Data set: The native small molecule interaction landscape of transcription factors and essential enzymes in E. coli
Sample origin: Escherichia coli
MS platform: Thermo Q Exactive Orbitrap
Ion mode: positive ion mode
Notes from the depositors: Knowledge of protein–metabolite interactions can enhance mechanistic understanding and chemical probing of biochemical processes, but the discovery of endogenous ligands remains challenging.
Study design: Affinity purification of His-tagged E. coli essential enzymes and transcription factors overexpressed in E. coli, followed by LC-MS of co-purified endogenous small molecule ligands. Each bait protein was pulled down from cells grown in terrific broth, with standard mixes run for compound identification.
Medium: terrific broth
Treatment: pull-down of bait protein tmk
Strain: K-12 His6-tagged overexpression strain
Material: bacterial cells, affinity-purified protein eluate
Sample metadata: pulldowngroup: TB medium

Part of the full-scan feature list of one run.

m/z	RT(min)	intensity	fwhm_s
1134.792	8.41	7.8e5	7
1280.830	8.41	5.0e5	5
1117.798	8.41	1.7e5	5
938.674	8.43	1.2e6	5
1090.766	8.43	5.7e5	7
982.700	8.43	4.6e5	6
894.648	8.45	1.9e6	5
910.643	8.45	1.0e6	6
1014.697	8.45	5.9e5	6
954.668	8.45	5.8e5	6
1102.749	8.45	5.2e5	5
1058.722	8.45	4.9e5	5
1074.718	8.45	4.2e5	6
1162.770	8.45	3.2e5	8
1190.802	8.45	3.0e5	5
1206.795	8.45	2.8e5	5
942.639	8.45	2.6e5	5
850.622	8.47	3.1e6	6
866.618	8.47	2.1e6	7
223.254	8.47	7.3e5	23
970.672	8.47	5.4e5	7
1118.744	8.47	4.9e5	6
1030.693	8.47	4.4e5	6
926.644	8.47	4.1e5	5
987.670	8.47	2.3e5	5
771.485	8.47	2.0e5	5
806.596	8.49	6.6e6	6
118.155	8.49	1.1e6	9
1235.857	8.49	3.9e5	5
762.570	8.50	1.0e7	5
778.565	8.50	6.8e6	6
822.591	8.50	4.1e6	6
118.088	8.50	1.5e6	6
748.554	8.50	5.3e5	5
727.458	8.50	4.3e5	6
718.544	8.52	1.6e7	5
734.539	8.52	1.3e7	5
690.513	8.52	1.0e7	6
660.502	8.52	1.6e6	6
704.529	8.52	1.2e6	7
611.354	8.52	1.2e6	5
655.380	8.52	1.1e6	3
639.406	8.52	9.3e5	7
166.086	8.52	3.1e5	38
674.518	8.54	1.5e7	6
646.487	8.54	5.3e6	6
301.214	8.54	9.3e5	29
298.346	8.54	6.9e5	15
405.277	8.54	3.5e5	27
518.310	8.54	2.9e5	9
235.621	8.54	2.5e5	13
630.492	8.56	8.4e6	6
602.461	8.56	2.5e6	7
558.435	8.56	1.2e6	6
616.477	8.56	1.1e6	6
595.379	8.56	8.5e5	6
572.451	8.56	7.2e5	5
551.354	8.56	5.1e5	6
241.231	8.56	2.4e5	13
586.466	8.58	2.6e6	6
118.157	8.58	2.0e6	14
317.209	8.58	6.8e5	30
507.327	8.58	4.2e5	7
240.221	8.58	3.2e5	14
487.391	8.58	3.0e5	51
504.391	8.58	2.9e5	21
120.131	8.58	2.3e5	9
141.102	8.60	3.3e5	23
333.204	8.62	5.9e5	10
792.580	8.64	4.4e5	8
777.589	8.64	2.1e5	7
732.559	8.66	6.4e5	10
285.289	8.68	1.3e6	9
235.336	8.70	1.0e6	28
644.508	8.70	5.3e5	10
704.529	8.70	3.9e5	9
776.586	8.72	5.9e5	10
118.088	8.74	1.9e6	23
748.554	8.74	5.6e5	8
238.246	8.74	5.3e5	6
258.217	8.74	3.5e5	9
560.451	8.74	1.7e5	13
235.141	8.76	1.2e6	50
688.534	8.76	4.9e5	10
164.143	8.78	3.5e5	14
117.986	8.80	3.6e5	58
234.854	8.80	2.7e5	13
924.734	8.80	1.9e5	7
532.421	8.83	3.1e5	8
738.423	8.87	3.5e6	5
754.418	8.87	2.4e6	5
235.332	8.87	1.3e6	10
118.090	8.89	1.2e6	6
235.145	8.89	8.4e5	6
307.258	8.89	2.9e5	12
161.136	8.91	3.5e5	21
487.403	8.97	3.2e5	9
118.155	8.99	1.0e6	9
128.143	8.99	4.1e5	23
1377.090	8.99	2.1e5	57
118.088	9.01	1.8e6	10
269.185	9.03	3.9e5	37
140.104	9.05	1.7e6	13
156.078	9.05	1.6e6	8
503.386	9.05	5.5e5	19
421.272	9.05	4.0e5	5
118.225	9.05	2.9e5	60
164.143	9.05	2.8e5	15
118.157	9.07	2.0e6	20
249.253	9.07	2.7e5	8
307.258	9.09	2.6e5	7
118.089	9.14	1.8e6	21
118.020	9.14	3.2e5	43
173.164	9.14	2.3e5	7
155.154	9.16	3.1e5	36
181.105	9.26	2.7e5	13
118.094	9.28	3.2e5	28
118.156	9.34	1.6e6	19
118.087	9.34	1.2e6	7
128.143	9.34	3.6e5	34
172.132	9.34	1.9e5	12
269.185	9.36	3.5e5	27
301.214	9.41	2.7e5	20
118.259	9.43	3.4e5	79
222.148	9.43	2.3e5	7
249.253	9.43	2.3e5	9
118.156	9.47	1.5e6	13
504.391	9.49	2.3e5	23
140.104	9.53	2.1e6	6
156.078	9.53	2.0e6	7
164.143	9.55	2.7e5	24
235.331	9.59	8.7e5	13
560.452	9.63	1.9e5	8
235.139	9.65	9.6e5	12
199.216	9.65	2.3e5	21
118.083	9.68	1.9e5	14
222.148	9.70	2.9e5	13
156.078	9.74	1.8e6	9
140.104	9.74	1.5e6	8
118.260	9.78	2.3e5	7
313.320	9.80	1.3e6	12
118.088	9.84	1.5e6	10
425.375	9.84	2.0e5	13
118.157	9.92	1.3e6	9
800.528	9.93	4.0e5	9
816.523	9.93	2.1e5	9
